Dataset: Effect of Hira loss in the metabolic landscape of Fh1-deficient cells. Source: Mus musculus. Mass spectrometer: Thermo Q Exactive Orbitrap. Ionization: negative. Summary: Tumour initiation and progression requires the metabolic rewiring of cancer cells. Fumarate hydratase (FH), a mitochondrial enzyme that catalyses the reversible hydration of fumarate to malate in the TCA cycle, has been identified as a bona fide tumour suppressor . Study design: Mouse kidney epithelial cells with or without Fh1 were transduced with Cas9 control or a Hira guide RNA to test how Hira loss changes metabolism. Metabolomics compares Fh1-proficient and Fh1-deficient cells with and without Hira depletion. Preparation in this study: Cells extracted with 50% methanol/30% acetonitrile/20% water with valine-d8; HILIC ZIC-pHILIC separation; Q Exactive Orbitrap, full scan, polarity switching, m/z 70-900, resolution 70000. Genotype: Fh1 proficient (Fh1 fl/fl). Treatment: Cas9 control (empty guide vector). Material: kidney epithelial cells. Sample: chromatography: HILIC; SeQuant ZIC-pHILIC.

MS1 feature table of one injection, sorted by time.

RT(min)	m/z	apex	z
16.43	199.061	1.7e5	-
16.43	195.051	1.5e5	-
16.43	260.893	1.1e5	-
16.45	76.970	2.7e5	-
16.45	164.036	2.6e5	-
16.47	139.007	8.0e5	-
16.47	173.958	2.3e5	1
16.47	170.082	1.1e5	-
16.47	294.180	9.0e4	-
16.49	154.948	3.7e5	-
16.49	78.959	3.1e5	-
16.49	232.925	2.1e5	-
16.49	140.920	1.8e5	-
16.49	142.917	1.7e5	-
16.49	174.955	1.6e5	-
16.49	185.046	1.3e5	-
16.51	444.200	1.3e5	1
16.51	381.204	1.2e5	1
16.53	240.144	8.7e4	-
16.53	125.900	8.7e4	-
16.55	181.072	1.1e5	-
16.57	146.966	3.7e5	-
16.57	78.959	3.0e5	-
16.57	154.037	1.4e5	-
16.59	101.981	9.3e4	-
16.61	125.901	1.2e5	-
16.63	118.952	3.6e5	-
16.63	105.936	2.9e5	-
16.63	136.962	2.1e5	-
16.63	250.037	1.7e5	-
16.63	204.914	1.3e5	-
16.63	140.966	9.0e4	-
16.65	158.944	7.7e5	-
16.65	206.047	3.8e5	-
16.65	266.930	1.4e5	-
16.65	272.019	1.0e5	-
16.67	224.916	7.6e5	-
16.67	264.909	5.6e5	-
16.67	75.009	4.1e5	-
16.67	156.943	1.5e5	-
16.67	304.902	1.3e5	-
16.69	370.873	5.5e5	-
16.69	312.012	2.1e5	-
16.69	200.958	2.0e5	-
16.69	290.030	1.7e5	-
16.69	196.956	1.6e5	-
16.69	377.984	1.5e5	-
16.71	436.846	4.9e5	-
16.71	211.953	4.1e5	-
16.73	167.961	9.1e5	-
16.73	81.991	8.2e5	-
16.73	186.973	5.8e5	-
16.73	182.989	5.8e5	-
16.73	180.927	5.1e5	-
16.73	208.954	4.9e5	-
16.73	330.881	4.8e5	-
16.73	199.956	4.2e5	-
16.73	250.940	3.9e5	-
16.73	73.029	3.5e5	-
16.73	257.923	3.3e5	-
16.73	185.976	1.8e5	-
16.74	237.933	9.4e5	-
16.74	505.850	7.8e5	-
16.74	269.929	6.1e5	-
16.74	866.719	5.5e5	-
16.74	82.974	5.5e5	-
16.74	663.808	5.3e5	-
16.74	555.827	4.5e5	-
16.74	408.885	4.5e5	-
16.74	246.899	3.7e5	-
16.74	79.865	3.7e5	-
16.74	321.915	3.6e5	-
16.74	420.865	3.6e5	-
16.74	286.891	3.1e5	-
16.74	383.890	3.0e5	-
16.74	429.848	2.5e5	-
16.74	228.958	2.3e5	-
16.74	134.973	1.6e5	-
16.74	144.979	1.6e5	-
16.74	376.888	1.5e5	-
16.74	169.969	1.4e5	-
16.74	133.087	1.3e5	-
16.76	633.295	1.1e6	2
16.76	719.264	1.1e6	2
16.76	683.440	1.1e6	-
16.76	877.709	9.8e5	-
16.76	760.754	9.6e5	-
16.76	707.772	8.5e5	-
16.76	897.706	8.3e5	-
16.76	789.404	5.6e5	-
16.76	838.058	4.4e5	-
16.76	125.981	4.2e5	-
16.76	845.225	4.1e5	-
16.76	396.863	4.0e5	-
16.76	527.331	3.7e5	-
16.76	268.918	3.2e5	-
16.76	719.096	3.0e5	-
16.76	449.845	2.6e5	-
16.76	73.978	2.6e5	-
16.76	126.710	1.7e5	-
16.76	80.010	1.7e5	-
16.76	542.810	1.2e5	-
16.78	643.799	1.1e6	-
16.78	449.862	1.0e6	-
16.78	100.219	1.0e6	-
16.78	686.278	9.7e5	2
16.78	303.910	9.4e5	-
16.78	431.869	8.9e5	-
16.78	739.260	8.5e5	2
16.78	732.094	8.3e5	-
16.78	416.900	8.3e5	-
16.78	83.726	8.2e5	-
16.78	864.719	7.8e5	-
16.78	568.835	6.7e5	-
16.78	91.639	6.1e5	-
16.78	191.951	4.5e5	-
16.78	825.228	4.4e5	-
16.78	323.906	4.2e5	-
16.78	164.978	4.2e5	-
16.78	855.727	4.0e5	-
16.78	454.353	3.9e5	-
16.78	110.217	3.8e5	-
16.78	363.887	3.6e5	-
16.78	183.984	3.5e5	-
16.78	91.972	3.4e5	-
16.78	153.202	1.7e5	-
16.78	822.755	1.7e5	-
16.78	392.855	1.5e5	-
16.78	76.200	1.3e5	-
16.78	420.879	1.2e5	-
16.78	74.962	1.1e5	-
16.80	580.313	7.6e5	2
16.80	495.843	7.2e5	-
16.80	674.797	7.2e5	-
16.80	271.938	7.0e5	-
16.80	537.834	6.8e5	-
16.80	462.870	6.8e5	-
16.80	621.817	6.7e5	-
16.80	813.736	6.6e5	-
16.80	482.872	5.7e5	-
16.80	314.919	5.4e5	-
16.80	749.762	5.3e5	-
16.80	747.790	4.6e5	-
16.80	270.929	4.2e5	-
16.80	655.792	3.9e5	-
16.80	205.966	3.7e5	-
16.80	85.986	3.6e5	-
16.80	645.292	3.5e5	-
16.80	780.763	3.4e5	-
16.80	337.910	3.3e5	-
16.80	473.861	3.0e5	-
16.80	751.256	1.7e5	-
16.80	323.884	1.7e5	-
16.82	440.887	9.9e5	-
16.82	295.406	9.4e5	-
16.82	228.944	9.2e5	-
16.82	228.923	7.9e5	-
16.82	400.896	7.0e5	-
16.82	73.727	6.9e5	-
16.82	294.922	6.3e5	-
16.82	754.083	6.1e5	-
16.82	162.966	5.8e5	-
16.82	610.825	5.1e5	-
16.82	571.821	4.9e5	-
16.82	168.962	4.7e5	-
16.82	188.930	4.3e5	-
16.82	716.790	4.2e5	-
16.82	648.119	4.0e5	-
16.82	895.369	4.0e5	-
16.82	355.902	3.8e5	-
16.82	574.821	3.8e5	-
16.82	86.973	3.2e5	-
16.82	180.971	1.5e5	-
16.82	220.919	1.5e5	-
16.82	443.875	1.3e5	-
16.84	81.991	1.1e6	-
16.84	84.991	1.0e6	-
16.84	313.919	9.4e5	-
16.84	150.963	9.0e5	-
16.84	489.855	8.3e5	-
16.84	82.974	7.8e5	-
16.84	772.246	6.8e5	2
16.84	123.971	5.1e5	-
16.84	99.006	4.3e5	-
16.84	767.415	4.2e5	-
16.84	162.970	3.7e5	-
16.84	522.865	3.5e5	-
16.84	690.276	3.4e5	-
16.84	732.430	2.8e5	-
16.84	78.230	1.5e5	-
16.84	229.022	1.3e5	-
16.86	162.968	9.9e5	-
16.86	614.802	9.0e5	-
16.86	779.731	8.3e5	-
16.86	168.973	8.3e5	-
16.86	746.746	8.3e5	-
16.86	100.989	5.6e5	-
16.86	799.728	5.2e5	-
16.86	832.714	4.4e5	-
16.86	124.972	4.0e5	-
16.86	651.786	3.6e5	-
16.86	230.948	3.6e5	-
16.86	162.906	2.7e5	-
16.86	166.965	2.6e5	-
16.86	228.842	1.4e5	-
16.88	185.972	6.6e5	-
16.88	662.777	5.2e5	-
16.88	621.287	4.5e5	-
16.88	674.268	3.8e5	-
16.88	100.002	3.6e5	-
16.90	409.358	9.5e5	-
16.90	575.790	9.2e5	-
16.90	648.768	9.0e5	-
16.90	701.751	8.2e5	-
16.90	397.865	7.5e5	-
16.90	376.372	5.6e5	-
16.90	754.732	5.6e5	-
16.90	356.375	5.5e5	-
16.90	774.728	4.8e5	-
16.90	670.764	4.7e5	-
16.90	787.717	4.5e5	-
16.90	609.794	4.4e5	-
16.90	807.715	3.5e5	-
16.90	534.816	3.3e5	-
16.90	568.305	3.3e5	-
16.90	505.829	2.6e5	-
16.92	415.859	9.4e5	-
16.92	636.759	8.2e5	-
16.92	100.988	7.8e5	-
16.92	469.825	7.5e5	-
16.92	302.891	6.9e5	-
16.92	603.772	6.3e5	-
16.92	481.831	6.1e5	-
16.92	606.790	6.1e5	-
16.92	689.741	5.7e5	-
16.92	595.785	5.7e5	-
16.92	564.799	5.3e5	-
16.92	656.754	4.8e5	-
16.92	697.728	4.2e5	-
16.92	418.859	3.6e5	-
16.92	465.836	3.5e5	-
16.92	842.701	3.3e5	-
16.92	484.832	3.1e5	-
16.92	405.852	3.1e5	-
16.92	478.844	2.3e5	-
16.92	87.719	2.2e5	-
16.92	104.212	1.8e5	-
16.92	452.818	1.0e5	-
16.94	284.899	9.9e5	-
16.94	872.649	8.4e5	-
16.94	293.899	8.2e5	-
16.94	477.812	7.3e5	-
16.94	372.879	7.2e5	-
16.94	684.738	7.2e5	-
16.94	359.872	6.6e5	-
16.94	583.777	6.1e5	-
16.94	622.764	5.1e5	-
16.94	611.760	5.0e5	-
16.94	312.895	4.9e5	-
16.94	580.773	4.2e5	-
16.94	378.866	4.2e5	-
16.94	266.914	3.5e5	-
16.94	392.882	2.8e5	-
16.94	600.782	2.6e5	-
16.94	326.910	2.6e5	-
16.94	834.693	2.4e5	-
16.94	77.721	2.3e5	-
16.94	481.810	2.3e5	-
16.94	662.718	2.2e5	-
16.95	766.685	1.1e6	-
16.95	391.842	9.4e5	1
16.95	272.901	7.6e5	-
16.95	485.799	5.1e5	-
16.95	206.929	5.0e5	-
16.95	375.845	4.9e5	-
16.95	187.935	4.9e5	-
16.95	646.745	4.4e5	-
16.95	888.623	4.3e5	-
16.95	431.833	3.9e5	-
16.95	253.907	3.5e5	-
16.95	686.736	3.0e5	-
16.95	599.751	2.8e5	-
16.95	768.684	2.3e5	-
16.95	384.359	1.9e5	-
16.95	220.945	1.9e5	-
16.95	342.884	1.8e5	-
16.95	758.697	1.6e5	-
16.97	594.748	1.1e6	-
16.97	180.932	1.0e6	-
16.97	440.804	6.7e5	-
16.97	161.958	6.2e5	-
16.97	782.658	5.6e5	-
16.97	379.835	5.6e5	-
16.97	490.782	5.4e5	-
16.97	556.754	4.5e5	-
16.97	700.712	4.2e5	-
16.97	493.786	3.0e5	-
16.97	596.746	2.8e5	-
16.97	158.950	2.7e5	-
16.97	399.831	2.5e5	-
16.97	425.332	2.0e5	-
16.97	494.817	1.8e5	-
16.97	180.939	1.8e5	-
16.97	184.947	1.6e5	-
16.97	513.779	1.5e5	-
16.97	413.839	1.5e5	-
16.99	344.863	7.9e5	-
16.99	676.694	6.8e5	-
16.99	325.868	6.1e5	-
16.99	285.876	5.8e5	-
16.99	203.930	5.1e5	-
16.99	638.738	4.7e5	-
16.99	572.728	4.1e5	-
16.99	286.917	3.9e5	-
16.99	306.868	3.7e5	-
16.99	309.874	3.2e5	-
16.99	240.890	3.1e5	-
16.99	798.633	3.1e5	-
16.99	534.772	2.9e5	-
16.99	166.937	2.9e5	-
16.99	269.881	2.8e5	-
16.99	472.835	2.6e5	-
16.99	280.883	2.5e5	-
16.99	518.798	2.4e5	-
16.99	716.685	2.4e5	-
16.99	497.805	2.3e5	-
16.99	341.842	2.0e5	-
16.99	800.631	1.9e5	-
16.99	262.917	1.8e5	-
16.99	224.922	1.7e5	-
16.99	412.833	1.7e5	-
16.99	612.719	1.7e5	-
17.01	426.809	1.1e6	-
17.01	570.730	1.0e6	-
17.01	398.793	9.9e5	-
17.01	388.853	7.8e5	-
17.01	504.758	7.4e5	-
17.01	548.748	7.3e5	-
17.01	404.827	6.9e5	-
17.01	610.722	5.1e5	-
17.01	442.783	4.7e5	-
17.01	141.974	4.4e5	-
17.01	163.937	4.3e5	-
17.01	400.791	3.3e5	-
17.01	654.712	3.3e5	-
17.01	692.668	3.0e5	-
17.01	360.837	3.0e5	-
17.01	510.791	2.9e5	-
17.01	288.875	2.8e5	-
17.01	670.685	2.5e5	-
17.01	616.755	2.2e5	-
17.01	428.807	2.1e5	-
17.01	550.746	2.0e5	-
17.01	244.932	2.0e5	-
17.01	526.765	2.0e5	-
17.01	626.696	1.9e5	-
17.01	402.821	1.4e5	-
17.01	391.819	1.4e5	-
17.01	179.938	1.3e5	-
17.01	81.714	1.1e5	-
17.01	594.773	1.1e5	-
17.03	278.852	8.0e5	-
17.03	238.860	7.4e5	-
17.03	238.898	4.6e5	-
17.03	282.888	4.5e5	-
17.03	480.739	4.1e5	-
17.03	586.704	3.7e5	-
17.03	322.842	3.2e5	-
17.03	360.798	2.8e5	-
17.03	564.721	2.7e5	-
17.03	119.002	2.4e5	-
17.03	520.731	2.4e5	-
17.03	260.906	2.2e5	-
17.03	254.872	2.0e5	-
17.03	482.737	1.7e5	-
17.03	183.966	1.6e5	-
17.03	814.605	1.5e5	-
17.03	414.767	1.5e5	-
17.03	222.903	1.4e5	-
17.03	444.781	1.3e5	-
17.03	458.757	1.2e5	-
17.03	566.720	1.1e5	-
17.03	602.678	1.1e5	-
17.03	580.695	1.0e5	-
17.03	628.694	9.1e4	-
17.05	358.800	8.4e5	-
17.05	97.984	7.0e5	-
17.05	216.916	6.8e5	-
17.05	336.818	4.3e5	-
17.05	74.968	3.9e5	-
17.05	292.828	3.0e5	-
17.05	420.801	2.8e5	-
17.05	172.926	2.8e5	-
17.05	298.862	2.6e5	-
17.05	177.932	2.2e5	-
17.05	301.849	1.4e5	-
17.05	325.848	1.4e5	-
17.05	97.965	1.2e5	-
17.05	382.845	1.2e5	-
17.05	218.914	9.1e4	-
